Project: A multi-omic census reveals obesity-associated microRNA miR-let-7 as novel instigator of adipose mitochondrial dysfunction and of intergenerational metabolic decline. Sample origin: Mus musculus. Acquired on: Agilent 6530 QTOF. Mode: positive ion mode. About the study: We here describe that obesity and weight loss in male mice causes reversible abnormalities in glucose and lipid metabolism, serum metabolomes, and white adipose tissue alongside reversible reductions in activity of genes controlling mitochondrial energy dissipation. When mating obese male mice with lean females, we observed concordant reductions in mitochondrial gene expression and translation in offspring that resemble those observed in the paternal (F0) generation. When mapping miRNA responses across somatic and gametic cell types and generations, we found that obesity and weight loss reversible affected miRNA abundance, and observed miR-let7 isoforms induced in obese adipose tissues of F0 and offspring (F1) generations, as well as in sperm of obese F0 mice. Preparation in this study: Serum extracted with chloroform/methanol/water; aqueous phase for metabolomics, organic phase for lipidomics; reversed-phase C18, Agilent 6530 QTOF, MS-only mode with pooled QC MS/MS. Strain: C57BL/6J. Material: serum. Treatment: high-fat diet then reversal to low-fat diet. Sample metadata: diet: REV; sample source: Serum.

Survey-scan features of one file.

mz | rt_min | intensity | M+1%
334.186 | 3.73 | 8.8e2 | -
183.990 | 3.73 | 8.6e2 | -
121.140 | 3.74 | 3.6e3 | -
359.192 | 3.74 | 1.7e3 | -
159.969 | 3.74 | 1.3e3 | -
280.139 | 3.75 | 3.8e3 | -
188.094 | 3.75 | 1.5e3 | -
191.082 | 3.75 | 4.0e3 | -
90.508 | 3.75 | 1.3e3 | -
223.988 | 3.75 | 1.2e3 | -
110.012 | 3.76 | 1.3e3 | -
238.070 | 3.76 | 1.1e3 | -
149.986 | 3.76 | 9.1e2 | -
138.964 | 3.76 | 7.6e2 | -
178.053 | 3.76 | 2.7e3 | -
274.127 | 3.76 | 1.5e3 | -
133.087 | 3.77 | 3.5e3 | -
89.060 | 3.77 | 3.0e3 | -
117.040 | 3.77 | 1.7e3 | -
125.024 | 3.77 | 1.2e3 | -
107.071 | 3.77 | 8.4e2 | -
196.281 | 3.77 | 7.4e2 | -
279.078 | 3.78 | 1.5e3 | -
177.113 | 3.78 | 1.4e3 | -
240.182 | 3.78 | 1.1e3 | -
45.035 | 3.78 | 9.2e2 | -
131.929 | 3.78 | 7.7e2 | -
203.139 | 3.78 | 1.6e3 | -
145.045 | 3.78 | 1.1e3 | -
315.060 | 3.78 | 1.0e3 | -
150.049 | 3.78 | 7.5e2 | -
127.041 | 3.78 | 7.3e2 | -
713.220 | 3.79 | 4.3e3 | 27
191.090 | 3.79 | 2.8e3 | -
189.122 | 3.79 | 1.2e3 | -
82.022 | 3.79 | 7.7e2 | -
87.044 | 3.79 | 7.4e2 | -
103.040 | 3.79 | 2.0e3 | -
124.029 | 3.79 | 1.6e3 | -
263.023 | 3.79 | 1.1e3 | -
258.068 | 3.79 | 1.1e3 | -
154.969 | 3.79 | 1.1e3 | -
849.194 | 3.79 | 8.5e2 | -
376.165 | 3.79 | 8.0e2 | -
484.754 | 3.80 | 2.0e3 | 51
157.084 | 3.80 | 7.9e2 | -
417.060 | 3.80 | 2.6e3 | -
601.299 | 3.80 | 2.0e3 | 65
387.113 | 3.80 | 1.7e3 | -
109.079 | 3.80 | 8.0e2 | -
451.133 | 3.81 | 3.0e3 | -
269.040 | 3.81 | 2.2e3 | -
245.065 | 3.81 | 1.4e3 | -
423.081 | 3.81 | 9.6e2 | -
365.158 | 3.82 | 3.8e3 | 48
340.197 | 3.82 | 3.6e3 | -
547.233 | 3.82 | 2.9e3 | 55
356.227 | 3.82 | 2.6e3 | -
542.253 | 3.82 | 1.2e3 | -
539.252 | 3.83 | 1.5e3 | -
359.839 | 3.83 | 1.2e3 | 79
419.314 | 3.83 | 9.1e2 | -
532.757 | 3.83 | 8.4e2 | -
399.104 | 3.83 | 1.6e3 | -
272.169 | 3.83 | 1.3e3 | -
207.116 | 3.83 | 1.1e3 | -
355.096 | 3.83 | 1.1e3 | -
429.153 | 3.83 | 9.5e2 | -
88.510 | 3.83 | 7.7e2 | -
247.140 | 3.84 | 2.3e3 | -
333.116 | 3.84 | 1.9e3 | -
621.718 | 3.84 | 1.5e3 | 64
328.159 | 3.84 | 1.1e3 | -
277.127 | 3.84 | 4.3e3 | 13
688.651 | 3.84 | 1.2e3 | 58
279.134 | 3.85 | 4.2e3 | -
42.035 | 3.85 | 1.5e3 | -
405.197 | 3.85 | 2.4e3 | -
106.086 | 3.86 | 2.1e3 | -
136.051 | 3.86 | 1.6e3 | -
224.129 | 3.86 | 7.7e2 | -
140.068 | 3.86 | 4.0e3 | -
362.179 | 3.86 | 2.7e3 | -
374.143 | 3.86 | 1.0e3 | -
184.986 | 3.86 | 7.4e2 | -
368.095 | 3.87 | 1.8e3 | -
194.121 | 3.87 | 1.1e3 | -
156.045 | 3.87 | 9.9e2 | -
229.153 | 3.87 | 8.2e2 | -
122.964 | 3.88 | 1.9e3 | -
98.984 | 3.88 | 1.2e3 | -
413.182 | 3.88 | 1.2e3 | -
108.961 | 3.88 | 7.5e2 | -
456.752 | 3.88 | 1.5e3 | 46
83.060 | 3.88 | 1.1e3 | -
139.962 | 3.88 | 9.3e2 | -
254.137 | 3.89 | 3.9e3 | -
85.029 | 3.89 | 1.0e3 | -
183.990 | 3.89 | 8.6e2 | -
199.144 | 3.89 | 2.4e3 | -
173.081 | 3.89 | 2.3e3 | -
172.957 | 3.89 | 1.1e3 | -
301.127 | 3.89 | 8.4e2 | -
144.101 | 3.89 | 7.5e2 | -
180.138 | 3.90 | 9.4e2 | -
90.511 | 3.90 | 8.7e2 | -
157.083 | 3.90 | 2.1e3 | -
223.990 | 3.90 | 1.4e3 | -
90.009 | 3.90 | 1.3e3 | -
144.061 | 3.90 | 7.4e2 | -
495.157 | 3.91 | 3.3e3 | -
924.016 | 3.91 | 1.0e3 | -
96.962 | 3.91 | 9.6e2 | -
59.057 | 3.91 | 7.7e2 | -
145.045 | 3.91 | 1.4e3 | -
151.035 | 3.91 | 9.2e2 | -
123.061 | 3.92 | 9.4e2 | -
207.986 | 3.92 | 8.2e2 | -
445.121 | 3.92 | 3.9e3 | -
81.521 | 3.92 | 3.1e3 | -
327.105 | 3.92 | 1.3e3 | -
274.128 | 3.92 | 7.7e2 | -
461.087 | 3.93 | 1.8e3 | -
322.134 | 3.93 | 8.6e2 | -
120.082 | 3.93 | 7.4e2 | -
316.135 | 3.94 | 4.0e3 | -
136.051 | 3.94 | 2.0e3 | -
400.255 | 3.94 | 1.4e3 | -
229.155 | 3.94 | 1.3e3 | -
384.222 | 3.95 | 2.5e3 | -
406.203 | 3.95 | 2.1e3 | -
330.083 | 3.95 | 1.6e3 | -
235.118 | 3.95 | 2.5e3 | -
270.154 | 3.95 | 2.3e3 | -
250.111 | 3.95 | 1.3e3 | -
110.016 | 3.95 | 1.2e3 | -
68.994 | 3.95 | 1.2e3 | -
156.042 | 3.95 | 1.1e3 | -
924.005 | 3.95 | 1.1e3 | -
362.127 | 3.95 | 9.3e2 | -
205.099 | 3.95 | 8.7e2 | -
123.057 | 3.95 | 8.1e2 | -
183.983 | 3.95 | 7.6e2 | -
186.078 | 3.95 | 7.3e2 | -
124.086 | 3.95 | 6.9e2 | -
288.190 | 3.96 | 4.1e3 | 17
318.152 | 3.96 | 2.7e3 | -
231.169 | 3.96 | 2.3e3 | -
253.126 | 3.96 | 2.1e3 | -
349.138 | 3.96 | 2.1e3 | 19
165.111 | 3.96 | 1.2e3 | -
195.994 | 3.96 | 1.0e3 | -
291.088 | 3.96 | 9.5e2 | -
84.960 | 3.96 | 8.8e2 | -
130.967 | 3.96 | 8.5e2 | -
171.113 | 3.96 | 7.3e2 | -
316.690 | 3.96 | 7.0e2 | -
443.127 | 3.96 | 1.6e3 | -
280.129 | 3.96 | 1.4e3 | -
421.146 | 3.97 | 4.0e3 | -
231.112 | 3.97 | 1.6e3 | -
154.967 | 3.97 | 1.1e3 | -
709.944 | 3.97 | 4.3e3 | -
709.796 | 3.97 | 3.1e3 | -
710.217 | 3.97 | 2.4e3 | -
993.508 | 3.97 | 1.2e3 | -
145.048 | 3.97 | 1.1e3 | -
325.090 | 3.97 | 1.1e3 | -
733.526 | 3.97 | 7.0e2 | -
133.087 | 3.98 | 3.5e3 | -
139.051 | 3.98 | 1.9e3 | -
177.112 | 3.98 | 1.8e3 | -
621.572 | 3.98 | 1.1e3 | -
827.757 | 3.98 | 1.0e3 | -
855.263 | 3.98 | 9.9e2 | -
372.181 | 3.98 | 8.4e2 | -
710.077 | 3.99 | 3.2e3 | -
828.094 | 3.99 | 3.1e3 | 89
827.924 | 3.99 | 2.9e3 | 123
89.061 | 3.99 | 2.4e3 | -
710.368 | 3.99 | 2.2e3 | -
323.102 | 3.99 | 1.8e3 | -
284.206 | 3.99 | 1.8e3 | -
709.651 | 3.99 | 1.4e3 | -
621.316 | 3.99 | 1.3e3 | -
993.707 | 3.99 | 1.2e3 | -
710.505 | 3.99 | 1.0e3 | -
151.094 | 3.99 | 8.3e2 | -
321.151 | 3.99 | 2.6e3 | -
167.013 | 3.99 | 1.7e3 | -
206.045 | 3.99 | 1.7e3 | -
539.187 | 3.99 | 1.1e3 | -
828.738 | 3.99 | 1.1e3 | -
412.553 | 3.99 | 1.1e3 | 70
130.049 | 3.99 | 1.0e3 | -
90.511 | 3.99 | 9.7e2 | -
621.689 | 3.99 | 8.5e2 | -
159.001 | 3.99 | 8.2e2 | -
223.115 | 4.00 | 3.4e3 | -
316.194 | 4.00 | 1.7e3 | -
